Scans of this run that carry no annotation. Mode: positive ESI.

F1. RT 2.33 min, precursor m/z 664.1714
Peak m/z:
159.058; 177.031; 184.094; 231.044; 254.060; 259.114; 261.123; 293.097; 294.104; 325.099; 357.092; 437.151; 438.153; 439.149; 491.162; 535.130; 548.182; 566.195; 567.194; 568.193; 622.032; 664.168
int:
11.2; 22.4; 12.3; 19.4; 8.4; 13.2; 7.9; 39.7; 13.8; 7.8; 8.5; 100.0; 20.8; 18.1; 7.6; 14.3; 16.0; 92.4; 26.6; 7.1; 47.9; 7.5

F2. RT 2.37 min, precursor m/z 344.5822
Peak m/z:
97.026; 110.071; 124.077; 129.067; 129.103; 130.053; 132.047; 136.035; 136.062; 137.060; 142.088; 155.054; 166.077; 178.073; 182.962; 186.078; 192.043; 216.033; 261.121; 264.177; 281.153; 330.044
int:
4.0; 7.1; 5.1; 4.1; 4.3; 3.9; 10.3; 4.9; 100.0; 7.3; 14.1; 4.3; 4.2; 4.3; 4.3; 4.9; 5.2; 4.5; 14.0; 4.1; 4.5; 4.1

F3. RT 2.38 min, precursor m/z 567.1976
Peak m/z:
120.044; 180.088; 194.102; 313.140; 314.142; 331.152
int:
5.3; 27.9; 15.0; 100.0; 9.5; 13.2

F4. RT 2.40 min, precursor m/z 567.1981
Peak m/z:
120.046; 129.104; 130.087; 139.059; 146.052; 180.087; 181.092; 194.103; 196.097; 213.092; 237.080; 247.091; 252.084; 285.108; 313.141; 314.142; 315.150; 331.162
int:
4.0; 4.3; 4.3; 3.7; 4.8; 34.9; 7.1; 18.5; 3.6; 3.7; 3.5; 3.6; 3.6; 4.0; 100.0; 19.4; 3.8; 5.0

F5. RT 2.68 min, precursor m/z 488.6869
Peak m/z:
102.049; 120.045; 129.100; 130.045; 138.057; 148.061; 168.066; 180.089; 194.107; 196.057; 214.073; 241.085; 259.086; 276.130; 277.103; 313.095; 313.139; 314.142; 315.147; 325.109; 331.139; 442.187
int:
4.0; 4.0; 3.5; 11.7; 4.0; 7.3; 4.8; 7.8; 9.2; 5.0; 17.7; 3.5; 3.3; 3.5; 6.9; 6.5; 100.0; 18.5; 4.6; 3.5; 3.4; 4.3

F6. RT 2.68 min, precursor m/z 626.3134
Peak m/z:
74.905; 103.005; 125.994; 128.089; 171.114; 198.130; 238.109; 252.154; 274.134; 274.935; 286.957; 326.195; 335.177; 374.972; 375.186; 456.981; 479.030; 540.008; 541.015; 559.017; 623.038; 624.038
int:
5.0; 6.0; 7.5; 4.2; 4.2; 4.2; 5.3; 4.1; 10.7; 6.2; 4.9; 4.7; 4.0; 4.4; 4.0; 4.6; 4.2; 5.1; 7.6; 8.5; 100.0; 31.5

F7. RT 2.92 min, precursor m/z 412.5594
Peak m/z:
88.036; 97.027; 110.075; 119.038; 129.103; 136.062; 137.038; 137.060; 155.073; 175.119; 185.095; 190.959; 196.065; 199.090; 243.066; 281.034; 335.077; 336.067; 348.069; 359.069; 379.012; 397.016
int:
5.4; 6.9; 8.9; 5.9; 10.5; 100.0; 7.2; 9.7; 10.0; 9.0; 8.3; 9.0; 5.5; 5.9; 8.9; 6.3; 12.6; 6.3; 8.8; 7.7; 8.0; 17.0

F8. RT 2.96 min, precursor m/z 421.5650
Peak m/z:
110.073; 129.107; 131.050; 134.064; 136.063; 137.063; 153.066; 156.073; 170.094; 175.123; 180.121; 211.135; 243.141; 254.149; 296.166; 310.199; 326.139; 351.136; 357.027; 358.049; 395.009; 395.042
int:
9.4; 14.1; 7.3; 6.4; 100.0; 9.7; 6.6; 6.8; 6.1; 6.1; 8.4; 6.3; 8.1; 6.4; 6.1; 6.3; 6.1; 6.6; 7.3; 6.6; 6.9; 11.7

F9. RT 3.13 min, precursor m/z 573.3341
Peak m/z:
115.089; 126.052; 129.103; 133.056; 138.054; 173.121; 175.126; 179.052; 212.097; 213.098; 254.077; 264.080; 324.158; 358.172; 361.098; 386.693; 403.250; 430.209; 437.719; 476.268; 565.549; 573.335
int:
9.8; 6.0; 9.8; 7.2; 7.7; 6.6; 6.9; 7.2; 9.6; 6.1; 6.4; 6.9; 7.0; 8.6; 6.6; 8.6; 6.4; 6.0; 6.2; 6.6; 6.5; 100.0

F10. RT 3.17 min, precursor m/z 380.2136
Peak m/z:
84.080; 139.126; 144.065; 157.058; 169.136; 171.078; 172.088; 185.086; 202.087; 217.082; 243.086; 244.088; 245.098; 261.133; 276.120; 285.127; 288.145; 289.155; 360.139; 377.141; 378.088; 378.151
int:
4.9; 4.9; 5.5; 7.0; 6.5; 9.4; 7.8; 6.5; 5.9; 9.7; 94.1; 100.0; 11.7; 5.0; 5.5; 6.1; 5.1; 5.8; 17.1; 22.0; 6.2; 75.9

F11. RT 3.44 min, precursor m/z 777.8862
Peak m/z:
133.060; 171.120; 187.068; 189.090; 227.065; 229.117; 244.093; 245.075; 258.109; 262.105; 270.103; 286.133; 288.116; 315.116; 316.113; 317.117; 387.151; 388.155; 389.154; 486.208; 487.235; 591.222
int:
26.5; 7.6; 18.4; 5.4; 38.3; 6.4; 10.7; 21.8; 16.1; 15.1; 5.2; 8.6; 24.1; 6.1; 100.0; 16.1; 79.2; 17.3; 11.0; 17.8; 6.0; 4.9

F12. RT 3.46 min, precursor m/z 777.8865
Peak m/z:
88.042; 133.059; 159.081; 169.100; 171.113; 201.083; 203.104; 227.036; 227.066; 245.075; 246.079; 258.106; 288.120; 316.079; 316.114; 317.116; 369.139; 387.151; 388.162; 468.202; 486.215; 487.223
int:
11.8; 26.9; 10.4; 5.9; 6.8; 6.4; 7.8; 7.5; 28.0; 42.5; 10.4; 8.5; 18.4; 9.5; 100.0; 19.8; 15.8; 79.7; 23.3; 8.3; 7.9; 5.8

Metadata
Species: Mus musculus
Mass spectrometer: maXis
Study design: Mouse liver extracts from antibiotic-treated mice that were gavaged with bile acids (glycocholic, taurocholic and amino acid-conjugated cholic acids). The study looks at bile acid conjugates in the liver.
Sample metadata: material: liver; treatment: antibiotics and bile acid gavage
Data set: Antibiotic Mice Liver data
